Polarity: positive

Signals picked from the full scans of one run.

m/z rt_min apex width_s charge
207.026 15.20 8.1e0 4 -
485.503 15.20 5.1e0 5 -
507.276 15.21 3.0e1 12 -
590.573 15.21 2.5e1 9 -
111.282 15.21 1.2e1 4 -
138.982 15.22 3.1e1 7 -
117.963 15.22 2.2e1 17 -
596.604 15.22 1.8e1 6 -
470.490 15.22 1.2e1 5 -
180.003 15.22 6.6e0 5 -
241.894 15.23 2.3e1 9 -
246.889 15.23 1.4e1 4 -
114.018 15.24 3.1e1 20 -
604.581 15.24 2.1e1 5 -
240.893 15.24 1.2e1 5 -
555.573 15.24 8.1e0 3 -
645.700 15.24 5.1e0 4 -
618.596 15.25 1.7e1 5 -
662.676 15.25 1.5e1 7 -
112.100 15.25 1.0e1 4 -
622.627 15.25 1.7e1 4 -
103.960 15.25 1.7e1 8 -
167.991 15.25 1.6e1 6 -
511.517 15.25 1.1e1 6 -
716.204 15.25 8.1e0 5 -
102.092 15.25 7.2e0 4 -
453.792 15.26 2.9e1 4 -
171.154 15.26 7.1e0 5 -
536.529 15.27 2.9e1 11 -
562.534 15.27 2.4e1 5 -
565.557 15.27 1.7e1 6 -
574.554 15.27 1.4e1 6 -
111.284 15.27 1.0e1 5 -
500.527 15.27 7.4e0 5 -
413.273 15.27 7.1e0 4 -
102.507 15.28 1.2e1 8 -
544.476 15.28 1.1e1 5 -
273.175 15.28 9.2e0 5 -
568.207 15.29 3.7e1 3 -
524.524 15.29 2.6e1 9 -
